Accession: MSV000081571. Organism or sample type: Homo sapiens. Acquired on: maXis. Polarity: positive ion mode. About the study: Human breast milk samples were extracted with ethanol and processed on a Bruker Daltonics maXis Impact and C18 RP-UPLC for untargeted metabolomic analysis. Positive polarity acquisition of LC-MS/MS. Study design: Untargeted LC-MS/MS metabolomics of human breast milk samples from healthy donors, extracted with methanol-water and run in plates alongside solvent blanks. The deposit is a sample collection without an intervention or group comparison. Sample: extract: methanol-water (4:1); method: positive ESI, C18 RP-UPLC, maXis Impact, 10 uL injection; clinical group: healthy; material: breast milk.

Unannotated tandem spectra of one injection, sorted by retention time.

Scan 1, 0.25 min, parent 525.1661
97.0257:21.66
174.0456:76.66
183.0491:70.26
184.0496:30.69
184.0711:38.70
184.0891:37.89
192.0584:37.50
245.0516:52.88
255.0676:23.06
263.0593:54.74
264.0773:54.59
273.0811:33.76
305.0710:75.68
345.1032:45.73
347.0811:33.54
354.1073:100.00
365.0918:44.19
425.1143:22.46

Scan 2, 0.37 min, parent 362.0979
85.0270:24.99
91.0376:21.11
97.0282:49.00
109.0296:21.62
127.0382:53.12
145.0494:33.86
159.0003:21.00
170.9965:26.78
182.0326:78.96
191.0375:100.00
200.0434:37.99
201.0063:32.45
219.0182:39.31
231.0176:18.57
237.0288:26.37
261.0289:69.58
279.0395:68.51
321.0505:19.54

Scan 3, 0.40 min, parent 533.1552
182.0333:20.26
191.0390:40.06
200.0448:29.00
209.0487:3.78
251.0594:5.76
261.0291:7.48
263.0601:24.07
272.0660:47.46
279.0399:8.58
281.0697:29.30
321.0510:16.78
332.0860:4.35
344.0884:9.30
353.0924:42.77
354.0930:4.46
362.0967:100.00
363.0987:7.40
381.0751:4.54

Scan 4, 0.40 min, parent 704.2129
145.0506:4.16
163.0603:14.12
325.1138:4.51
353.0916:5.18
362.0974:33.06
365.1058:100.00
366.1097:6.49

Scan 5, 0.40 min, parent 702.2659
145.0500:16.16
163.0598:49.46
164.0636:3.02
263.0613:3.53
272.0648:7.73
281.0694:6.40
325.1125:18.52
343.1240:7.84
353.0917:16.56
362.0971:100.00
363.0986:6.85
365.1040:13.04

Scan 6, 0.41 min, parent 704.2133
145.0489:4.53
163.0601:14.07
272.0653:3.99
325.1125:4.70
353.0914:5.53
362.0969:32.30
363.0981:3.50
365.1055:100.00
366.1100:5.89

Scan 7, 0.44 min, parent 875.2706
353.0925:4.62
362.0973:100.00
363.0998:8.85
533.1566:12.30
533.6547:4.56

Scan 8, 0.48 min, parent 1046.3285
163.0601:5.18
325.1103:5.72
343.1263:3.87
362.0970:100.00
363.0995:7.14
365.1053:16.46
533.1551:43.58
533.6573:16.87
534.1562:4.90

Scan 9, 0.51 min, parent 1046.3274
163.0618:6.07
325.1125:6.27
362.0971:100.00
363.1023:6.04
365.1051:12.99
533.1540:45.73
533.6563:17.21
534.1563:4.87

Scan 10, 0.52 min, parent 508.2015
103.0531:4.22
120.0800:100.00
121.0833:8.65
131.0492:4.52
149.0585:8.03
166.0855:86.67
167.0905:5.67
365.1079:8.73

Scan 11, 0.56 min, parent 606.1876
191.0381:28.96
204.0882:8.90
209.0484:7.49
234.0520:9.09
237.0387:7.03
263.0627:10.37
264.0723:34.06
265.0645:7.69
272.0705:9.50
281.0681:17.13
304.0977:10.70
332.0919:7.49
337.1247:7.23
353.1003:18.26
362.0989:100.00
363.1091:15.05
367.0753:7.82
435.1282:29.03

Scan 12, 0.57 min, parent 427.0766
136.9901:6.54
143.0071:7.11
170.9979:24.50
177.0052:12.35
185.0101:9.03
189.0064:17.85
194.9966:21.69
200.0385:6.80
201.0093:11.00
213.0124:8.15
219.0204:15.10
237.0287:12.46
261.0262:51.07
262.0356:9.96
279.0379:100.00
280.0387:11.83
282.0447:10.12
321.0595:12.56

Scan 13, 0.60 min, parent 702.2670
127.0392:3.96
145.0492:13.62
163.0596:30.69
263.0599:5.10
272.0649:10.70
281.0718:5.74
325.1155:13.53
326.1159:3.33
343.1239:4.07
353.0911:13.90
362.0970:100.00
363.0955:8.40
365.1033:18.85

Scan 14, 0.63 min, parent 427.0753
101.0652:7.08
170.9951:12.30
185.0095:16.61
189.0098:18.32
198.0079:10.17
201.0052:13.79
207.0164:12.78
213.0114:9.21
219.0196:10.65
261.0287:57.57
263.0587:6.34
272.0602:9.53
279.0402:100.00
280.0459:13.84
281.0460:12.62
321.0488:10.81
323.0784:7.03
353.0918:12.04

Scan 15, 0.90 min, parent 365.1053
128.9832:5.96
149.0111:6.84
161.9969:8.00
186.9838:6.40
197.9402:5.35
207.0539:4.58
210.2234:5.51
216.0409:6.84
220.9603:5.29
223.0159:6.73
249.0622:5.79
261.9425:7.28
305.0836:9.65
306.0923:5.18
325.8342:4.25
347.0899:15.11
365.1079:100.00

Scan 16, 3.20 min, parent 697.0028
102.0567:34.74
129.1018:25.24
147.1116:40.53
173.1303:25.78
199.0699:30.74
217.0829:39.94
286.1028:33.13
310.1769:78.56
346.1245:23.44
349.6848:28.69
387.1982:25.12
439.2174:28.98
500.2825:61.52
540.2672:69.58
601.3297:22.97
629.3287:100.00
630.3318:24.08
688.3583:52.93

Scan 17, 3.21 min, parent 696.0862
136.0737:43.63
147.1130:37.94
173.1257:40.09
199.0719:40.01
217.0798:42.09
231.0985:54.98
270.1433:36.45
310.1748:100.00
358.6803:24.13
387.2014:49.61
439.2178:32.57
500.2782:65.67
540.2658:80.91
541.2675:27.08
601.3292:23.93
629.3243:83.15
630.3329:29.49
688.3646:28.34

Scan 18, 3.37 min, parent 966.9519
203.1090:26.88
213.0857:45.24
231.1005:48.93
243.1343:31.35
308.1611:34.45
310.1776:25.81
326.1735:73.88
330.1637:32.89
344.1843:22.17
439.2160:27.83
473.2221:33.33
540.2731:52.10
542.2462:34.57
560.2533:35.40
655.3309:32.54
673.3368:23.12
740.3818:37.55
966.9553:100.00

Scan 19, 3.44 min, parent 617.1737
129.0650:46.19
183.1798:52.00
216.9852:43.95
243.1385:53.37
332.9849:47.09
340.2178:43.95
371.9164:50.68
374.0345:59.62
388.2912:58.30
397.9397:60.11
411.9709:55.62
421.9063:48.88
428.8456:48.88
436.4359:51.12
442.9944:55.18
477.9867:79.39
478.9097:59.62
540.0003:100.00

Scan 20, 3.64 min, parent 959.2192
183.1481:22.51
184.1508:3.11
189.1228:6.89
211.1456:23.25
212.1482:4.08
286.1761:100.00
287.1795:13.84
288.1841:4.35
385.2474:5.44
858.9019:5.88
859.1507:4.01
859.4026:4.36

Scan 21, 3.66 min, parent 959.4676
171.1100:10.66
183.1493:15.76
184.1473:5.82
211.1467:32.86
246.9902:6.66
286.1775:100.00
287.1792:24.85
313.1105:5.62
469.0341:5.93
650.9691:5.62
686.6537:5.41
693.8755:5.88
694.8613:5.41
706.7679:6.34
830.1039:5.98
846.3877:5.46
858.4220:6.45
887.3886:5.41

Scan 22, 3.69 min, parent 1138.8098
183.1498:28.78
189.1297:15.42
203.0640:5.73
211.1449:40.82
261.1583:13.17
286.1732:100.00
287.1747:5.82
385.2443:14.51
684.3781:5.63
974.7203:5.63
1009.9932:6.30
1010.2396:9.74
1031.8191:6.11
1062.8033:8.83
1068.0209:11.27
1068.2988:9.97
1075.5732:5.35
1138.8174:26.54

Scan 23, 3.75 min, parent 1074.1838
183.1491:21.95
189.1231:4.76
211.1455:24.07
212.1511:4.58
215.1413:3.32
270.1454:6.28
286.1752:100.00
287.1761:16.46
401.2323:3.65
726.0038:4.00
839.8335:4.99
845.7050:4.68
902.0927:3.22
908.3806:3.01
979.1414:6.46
1011.7973:5.90

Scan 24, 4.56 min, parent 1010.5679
169.1359:50.24
183.1488:69.82
197.1296:66.36
205.1185:98.29
211.1450:56.74
280.1645:80.08
282.1829:50.88
325.1899:100.00
396.2206:94.82
426.2329:48.88
448.2269:43.75
509.3098:45.68
572.3315:55.03
572.8288:51.81
622.3873:62.30
729.4034:60.94
862.4722:68.46
933.5089:48.71

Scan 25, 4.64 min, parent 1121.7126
115.0871:33.28
169.0967:27.71
183.1496:33.84
211.1439:72.17
217.1338:29.86
226.1179:100.00
233.1288:28.81
261.1209:32.98
268.1678:56.59
318.1459:36.55
340.1635:57.52
344.1963:31.03
410.2398:44.51
437.2175:38.26
453.2455:54.83
473.2412:43.02
480.3143:30.35
566.3322:34.50

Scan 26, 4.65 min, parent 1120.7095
169.0981:24.79
183.1483:27.59
211.1418:46.88
217.1337:27.47
226.1197:100.00
245.1270:29.22
268.1649:39.26
282.1820:27.20
318.1461:24.27
340.1638:32.13
367.2364:36.74
410.2360:36.47
453.2507:36.21
473.2407:45.73
566.3331:45.43
578.3010:30.40
1037.5431:25.42
1038.0415:40.06

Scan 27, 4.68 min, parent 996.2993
115.0822:21.19
136.0742:27.42
183.1480:39.01
198.1231:27.22
211.1445:43.99
226.1187:100.00
240.1341:20.96
245.1313:34.89
268.1646:23.43
340.1635:24.61
367.2342:31.86
410.2401:36.50
436.2563:21.14
453.2500:23.75
473.2439:22.67
578.2993:38.21
816.6463:25.66
925.4802:21.19

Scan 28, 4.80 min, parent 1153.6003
169.0961:23.77
183.1488:42.21
211.1431:35.55
226.1175:100.00
244.1671:20.19
268.1673:34.11
318.1454:50.59
340.1673:22.84
410.2427:42.36
453.2417:22.45
473.2394:27.17
566.3240:33.91
578.3015:22.11
584.3037:54.88
584.8051:29.30
776.4614:27.39
889.5582:25.81
942.4965:25.27

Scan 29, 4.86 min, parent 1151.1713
169.0970:53.56
183.1508:55.42
211.1449:80.37
226.1187:100.00
245.1299:37.72
268.1664:32.52
282.1812:33.94
318.1463:38.23
340.1603:44.31
367.2336:45.26
410.2407:54.79
465.2133:33.79
473.2391:50.54
578.3025:34.28
584.3063:62.89
776.4672:44.31
889.5516:35.42
942.4992:32.89

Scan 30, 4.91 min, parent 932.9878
120.0795:18.54
136.0745:30.83
169.0968:27.88
183.1485:35.28
198.1221:21.25
211.1448:30.37
217.1322:23.86
226.1187:100.00
227.1017:24.41
244.1675:17.85
245.1276:18.04
268.1687:16.49
340.1594:27.61
367.2383:16.09
410.2374:42.97
437.2190:20.95
453.2485:25.76
473.2385:19.09

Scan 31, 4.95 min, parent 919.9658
110.0701:18.29
129.1006:18.41
169.1327:19.12
183.1492:46.34
198.1241:23.24
211.1443:45.19
226.1188:100.00
226.1531:15.80
245.1285:14.51
323.1730:26.00
339.2058:18.41
354.1790:20.37
436.2533:19.26
453.2443:19.12
511.2891:18.13
598.3008:14.33
624.3688:27.34
729.4080:16.82

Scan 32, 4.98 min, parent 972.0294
110.0731:15.62
129.1011:23.69
138.0541:19.96
183.1484:57.42
198.1231:28.59
211.1448:41.75
226.1189:100.00
226.1525:19.74
227.1201:15.54
245.1270:19.21
323.1710:29.98
339.1990:16.32
354.1766:29.79
366.1410:18.55
436.2573:23.32
453.2466:14.59
507.2193:21.28
511.2841:18.74

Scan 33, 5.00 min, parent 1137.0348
183.1503:46.53
198.1232:17.91
211.1443:43.68
226.1185:100.00
233.1311:15.82
245.1294:16.93
268.1643:20.46
323.1721:18.26
340.1625:20.53
354.1792:16.30
410.2397:20.78
436.2560:21.64
453.2468:16.37
470.2474:18.54
473.2385:15.23
480.3153:18.86
598.3009:20.64
624.3708:25.98

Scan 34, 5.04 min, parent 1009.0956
169.1338:11.58
183.1486:52.00
198.1245:33.01
211.1438:29.22
217.1345:13.79
226.1188:100.00
226.1550:16.37
245.1297:11.38
268.1674:17.20
282.1815:13.73
323.1678:13.43
341.1844:11.40
354.1727:14.88
410.2402:15.38
436.2562:21.23
473.2419:12.26
533.3040:11.58
697.3710:12.56

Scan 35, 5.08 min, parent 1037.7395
110.0716:17.25
115.0850:25.05
169.0952:18.71
169.1320:25.22
183.1498:58.79
198.1240:29.59
211.1431:59.08
226.1195:100.00
226.1527:19.29
227.1192:18.57
318.1478:16.91
323.1698:20.96
354.1772:21.30
410.2405:17.43
436.2523:26.76
453.2422:21.81
473.2372:17.08
507.2200:17.38

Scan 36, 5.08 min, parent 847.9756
110.0700:32.76
115.0870:15.52
136.0751:19.40
183.1500:57.13
184.1521:16.19
199.1098:17.92
211.1447:63.62
226.1185:100.00
227.1025:27.98
233.1255:15.81
245.1268:16.36
261.1237:16.82
309.1558:27.12
323.1708:19.27
340.1913:17.03
354.1802:17.25
436.2495:17.29
507.2194:19.14

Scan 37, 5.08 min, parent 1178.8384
115.0868:11.98
183.1499:29.27
209.0927:10.14
211.1432:30.44
217.1331:10.69
226.1172:100.00
226.1550:11.40
323.1721:16.66
327.1667:11.98
341.1806:39.77
342.1873:12.12
436.2561:24.88
440.2453:13.10
470.2437:11.43
697.3781:11.04
905.4897:10.51
946.5353:10.33
1060.6240:12.76

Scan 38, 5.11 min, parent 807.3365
101.0707:16.69
110.0730:23.58
120.0785:24.55
129.1017:16.78
136.0748:17.38
183.1462:48.46
198.1231:27.86
211.1448:20.00
217.1364:18.12
226.1190:100.00
227.1007:18.02
227.1197:28.83
323.1701:22.34
354.1774:56.25
453.2496:21.94
465.2110:16.97
640.3629:17.75
753.4431:21.75

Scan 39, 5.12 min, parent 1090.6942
169.1334:16.47
183.1481:41.04
211.1425:49.93
217.1325:16.70
226.1193:100.00
226.1580:16.77
268.1630:20.76
282.1838:16.36
318.1470:22.38
323.1721:24.90
340.1606:18.37
354.1742:21.35
436.2538:18.37
437.2570:16.09
453.2475:23.23
511.2938:15.50
550.3332:19.95
624.3758:15.61

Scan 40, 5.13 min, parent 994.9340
115.0887:15.76
183.1497:40.55
198.1238:21.70
211.1425:36.08
217.1347:11.47
226.1178:100.00
323.1710:12.90
325.1854:15.06
327.1682:12.10
354.1777:18.09
367.2294:11.61
436.2560:19.49
453.2467:18.08
470.2438:13.24
473.2474:11.25
507.2209:14.65
511.2831:12.52
624.3640:12.40

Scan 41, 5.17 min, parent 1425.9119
136.0729:16.27
183.1488:48.29
211.1440:26.78
226.1194:100.00
323.1706:22.73
339.2029:17.29
388.1617:15.75
408.2631:18.79
436.2563:82.67
437.2589:22.89
440.2544:15.42
470.2368:24.33
511.2850:31.49
598.2995:22.84
624.3696:31.01
697.3588:16.22
1190.4152:17.71
1190.6637:17.44

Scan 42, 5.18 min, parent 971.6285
155.1190:24.55
169.1327:18.23
183.1498:28.76
197.1274:13.87
198.1232:28.39
203.1219:35.33
211.1441:30.81
226.1187:100.00
226.1530:15.42
233.1277:16.65
309.1564:19.62
310.2113:15.89
323.1698:22.62
328.1700:16.21
354.1777:15.93
408.2528:14.92
436.2560:14.76
453.2433:23.89

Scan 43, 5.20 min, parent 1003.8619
115.0882:16.32
183.1487:52.39
211.1441:35.40
226.1199:100.00
245.1270:19.47
268.1299:64.06
286.1394:30.71
327.1623:16.08
339.2023:17.04
354.1777:47.22
371.2265:21.77
381.2137:43.65
399.2257:20.42
420.2289:17.83
452.2821:19.76
511.2863:21.97
625.3668:20.89
845.4109:16.46

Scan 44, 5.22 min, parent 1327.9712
110.0707:22.79
183.1490:47.58
211.1460:39.11
226.1193:100.00
268.1277:48.44
268.1643:25.15
286.1430:54.00
323.1696:26.00
371.2228:28.83
381.2127:40.75
388.1640:26.12
399.2215:63.87
436.2563:68.31
511.2828:43.65
598.3052:37.06
624.3702:32.28
1059.6179:42.02
1061.6212:25.15

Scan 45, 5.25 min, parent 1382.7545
183.1468:28.71
211.1425:40.62
226.1188:45.53
244.1631:38.09
268.1651:30.22
367.2376:29.20
410.2443:42.99
473.2429:36.47
480.3164:37.74
578.2964:32.47
584.3069:42.85
682.3710:35.28
682.8642:36.16
736.3777:33.74
961.4818:36.04
1167.5966:36.87
1363.7284:100.00
1364.7219:59.42

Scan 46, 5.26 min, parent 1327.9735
183.1489:36.23
211.1447:18.58
226.1185:100.00
268.1299:24.08
286.1441:19.41
323.1730:29.47
327.1763:21.94
339.2043:16.19
381.2218:21.24
399.2222:21.62
436.2528:45.07
470.2449:30.40
598.2991:30.98
624.3707:36.60
933.5281:14.86
1059.6111:16.81
1143.6498:17.07
1292.7061:19.27

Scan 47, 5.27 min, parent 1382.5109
183.1498:45.58
226.1183:60.21
244.1645:45.87
268.1657:73.83
367.2394:45.68
410.2391:68.41
453.2427:45.46
473.2431:44.51
480.3139:44.68
578.2963:87.70
584.3110:37.55
584.8093:37.30
736.3652:41.16
737.3664:37.40
776.4677:41.26
1363.7346:100.00
1364.7415:63.57
1365.7302:38.87

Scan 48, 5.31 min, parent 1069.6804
129.1009:15.37
136.0755:17.98
183.1480:47.05
211.1434:64.16
217.1326:18.52
226.1181:100.00
243.1423:16.26
282.1794:17.94
323.1718:28.61
327.1697:16.67
410.2384:16.67
436.2523:34.86
511.2836:18.59
578.2872:15.32
598.3223:22.44
640.3783:15.37
697.3646:22.64
903.5035:15.41

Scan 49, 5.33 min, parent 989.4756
169.1315:20.48
183.1495:43.48
198.1236:39.65
211.1416:58.64
217.1311:25.15
226.1189:100.00
226.1525:21.85
257.1247:22.40
282.1790:22.75
323.1722:47.53
354.1768:41.26
436.2488:27.37
453.2438:27.73
583.8506:19.52
624.3655:39.70
640.3751:44.56
697.3702:24.79
753.4451:21.74

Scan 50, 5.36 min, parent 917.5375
86.0955:16.81
115.0873:17.42
183.1491:32.89
197.1288:36.21
198.1236:19.71
211.1425:37.62
226.1195:100.00
226.1544:18.26
233.1284:19.07
245.1270:15.69
268.1271:22.11
323.1733:27.59
340.1588:15.22
470.2539:22.49
507.2243:25.85
511.2878:17.10
566.3217:15.17
624.3810:26.15

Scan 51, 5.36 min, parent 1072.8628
183.1494:31.59
198.1226:29.52
211.1427:29.03
217.1372:22.07
226.1180:100.00
243.1433:20.18
268.1635:27.29
323.1702:32.96
340.1619:25.32
354.1748:21.33
436.2514:38.79
440.2487:18.08
453.2439:31.76
566.3276:19.70
598.2965:24.63
624.3665:18.92
697.3773:25.88
862.4766:21.07

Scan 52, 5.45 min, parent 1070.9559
169.1309:21.83
183.1492:25.63
211.1445:37.55
217.1342:15.14
226.1187:100.00
323.1738:30.64
354.1773:23.57
424.2433:15.84
426.2462:15.65
436.2564:49.32
453.2430:25.49
572.8340:16.61
600.2903:15.06
623.3740:19.45
624.3748:30.71
640.3634:27.56
662.4277:21.63
697.3607:16.03

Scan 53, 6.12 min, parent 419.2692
211.0996:11.43
229.1094:18.25
247.1216:53.76
248.1246:7.42
265.1329:100.00
266.1371:12.62
267.1367:3.10
283.1434:10.93
419.2657:5.31

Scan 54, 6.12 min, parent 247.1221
84.9621:9.59
124.0826:6.92
128.0604:7.17
147.0317:10.28
154.9372:7.35
155.0494:6.83
157.0547:8.21
163.1368:7.60
211.0968:31.30
212.0610:8.73
212.1117:18.58
215.0967:12.45
229.1051:14.17
230.1128:10.55
237.1050:7.60
247.1226:100.00

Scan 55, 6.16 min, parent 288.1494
127.0155:6.03
132.9580:6.57
146.9954:4.88
150.0538:5.75
169.0394:5.75
174.0444:5.86
180.9567:5.26
196.9563:5.59
198.9226:5.75
211.1030:20.00
221.1533:6.25
229.1120:23.29
247.1204:64.26
251.0874:6.46
265.1322:100.00
266.1351:22.79
281.1052:6.46
283.1398:10.85

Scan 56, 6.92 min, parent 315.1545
145.1014:8.94
149.0083:8.01
149.0594:6.44
150.0801:5.42
163.0241:5.42
165.0428:5.88
199.0624:5.42
200.9427:6.12
239.1292:15.20
239.1831:5.51
257.1421:26.59
258.1436:7.78
271.1006:7.92
272.1020:5.84
275.1525:100.00
276.1554:5.79
293.1656:43.41
298.1709:6.58

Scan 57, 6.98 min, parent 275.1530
106.0884:2.18
113.0262:1.66
125.0296:1.55
145.0676:1.94
149.0242:2.60
164.0840:1.55
169.0555:2.15
191.1157:1.47
230.2638:1.96
233.1108:1.88
233.1642:1.54
239.1321:22.29
240.1338:2.53
241.1666:1.59
257.1452:24.90
258.1478:5.93
259.1449:2.31
275.1539:100.00

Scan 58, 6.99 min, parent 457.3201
239.1308:8.28
240.1333:3.15
257.1435:16.39
258.1507:3.42
275.1523:100.00
276.1582:10.33
277.1823:3.93
293.1652:32.74
294.1679:7.19

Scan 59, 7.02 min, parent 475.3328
151.0099:4.06
172.0096:4.66
181.0412:4.06
239.1300:9.84
248.9430:4.47
257.1416:27.00
271.1070:4.32
275.1535:100.00
276.1624:10.59
277.1605:5.00
277.1876:4.47
293.1627:55.76
294.1657:4.81
311.1697:4.28
317.1974:5.07
318.9801:4.13
395.1376:4.47
473.3510:8.07

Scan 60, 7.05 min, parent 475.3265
151.9816:3.52
239.1301:15.49
257.1414:22.75
258.1520:4.29
275.1524:100.00
276.1537:8.20
277.1543:3.31
279.0389:4.75
291.1313:4.01
293.1304:4.19
293.1628:23.10
294.1808:6.11
311.1758:6.14
318.9886:8.55
373.0163:3.35
377.0706:3.94
437.1950:3.63
475.3245:3.56

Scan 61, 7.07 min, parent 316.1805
105.0447:6.17
137.0218:7.40
149.0564:7.65
172.9885:7.04
174.9915:6.88
188.0008:6.27
219.0497:5.70
239.1367:17.16
253.0895:6.58
257.1441:44.60
258.1471:13.56
271.1053:7.14
275.1548:100.00
276.1554:14.70
291.1367:5.91
293.1673:57.86
294.1661:5.91
311.1927:6.06

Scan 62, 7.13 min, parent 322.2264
84.9662:4.61
112.0251:12.10
112.9890:4.34
113.0306:5.26
131.0011:30.66
139.0219:5.65
149.0118:40.31
157.0755:4.34
167.0226:45.34
215.0645:5.03
223.0487:15.48
223.0825:9.72
224.0490:4.46
267.1660:19.36
285.1737:12.33
285.2461:10.72
303.1860:100.00
304.1819:4.80

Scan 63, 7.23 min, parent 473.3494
109.1003:8.19
112.0301:12.59
131.0005:15.23
149.0124:29.64
167.0237:35.40
217.1281:58.50
223.0488:87.99
267.1656:21.23
285.1710:29.79
285.2426:15.47
303.1865:100.00
304.1874:15.39
321.1985:14.26
322.2251:23.68
322.7302:23.94
359.2112:61.67
360.2114:15.21
377.2219:61.38

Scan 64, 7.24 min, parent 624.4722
217.1276:10.60
226.1319:3.01
303.1830:5.35
322.2268:22.50
322.7296:10.66
325.2351:86.23
326.2414:5.64
359.2123:5.91
377.2184:4.50
393.9699:3.94
477.9883:3.88
540.0067:10.84
558.0148:4.35
622.0290:100.00

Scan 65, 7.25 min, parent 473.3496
112.0264:19.15
131.0004:7.93
149.0154:11.14
167.0243:29.71
217.1259:17.55
223.0470:42.77
224.0564:7.51
227.0456:6.41
267.1637:10.59
285.1721:18.69
285.2380:16.63
303.1839:100.00
321.1935:20.30
322.2234:29.88
359.2098:43.33
360.2150:9.28
377.2254:25.61
473.3484:19.53

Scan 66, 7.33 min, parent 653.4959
150.0939:3.88
180.1009:7.58
194.1159:12.74
303.1813:3.99
325.2355:100.00
326.2375:19.63
327.2351:3.30
329.1980:3.16
351.2516:64.70
352.2541:15.37
353.2596:3.75
622.0359:5.09

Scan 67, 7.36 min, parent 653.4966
194.1173:5.71
210.1111:7.57
311.1911:6.69
315.1596:13.54
316.1612:5.34
322.2326:5.60
325.2349:100.00
326.2384:13.84
331.1419:4.67
336.2348:5.91
337.1062:5.55
351.2487:60.01
352.2524:18.68
353.2577:4.72
400.8997:4.67
587.1163:5.19
622.0244:8.56
623.0343:5.97

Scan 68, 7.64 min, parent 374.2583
95.0844:12.62
107.0845:13.24
109.0999:16.81
121.0981:18.16
130.9986:15.10
137.1314:13.29
149.0125:27.32
161.1294:11.43
167.0251:19.56
245.2257:14.17
263.2354:21.31
264.2381:11.43
319.1986:29.54
320.1960:16.87
337.2057:100.00
337.2721:16.30
338.2149:22.45
355.2151:28.25

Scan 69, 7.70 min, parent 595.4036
317.1792:80.18
318.1836:15.38
335.1898:100.00
336.1949:18.69
353.2032:3.76

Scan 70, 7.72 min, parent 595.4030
317.1796:69.48
318.1814:18.93
319.1830:3.18
335.1892:100.00
336.1913:25.93

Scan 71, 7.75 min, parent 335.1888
131.0009:16.56
146.9940:20.89
166.0198:10.36
166.9987:9.44
167.0367:10.63
170.9811:8.42
174.9886:10.04
179.0161:9.66
181.0164:11.39
189.0019:9.06
215.0203:8.31
221.0373:9.01
223.0248:9.06
239.0620:8.04
253.0595:8.26
317.1794:100.00
318.1816:17.32
335.1894:91.50

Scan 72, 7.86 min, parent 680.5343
112.0270:4.99
223.0490:5.85
231.1429:20.61
350.2574:28.32
350.7599:11.17
351.2603:3.66
353.2665:100.00
354.2693:8.00
387.2427:3.16

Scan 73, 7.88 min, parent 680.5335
223.0498:3.24
231.1420:11.00
350.2568:15.08
350.7589:6.05
353.2658:100.00
354.2697:7.97

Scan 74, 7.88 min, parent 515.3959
112.0274:59.33
121.0345:18.20
130.9966:11.11
149.0113:17.46
167.0215:15.70
223.0507:100.00
224.0476:11.58
231.1427:25.20
295.1966:9.50
313.2015:18.25
331.2133:44.80
349.2208:16.31
350.2560:54.59
350.7563:17.69
387.2449:24.18
388.2440:12.70
405.2479:13.34
406.2652:10.88
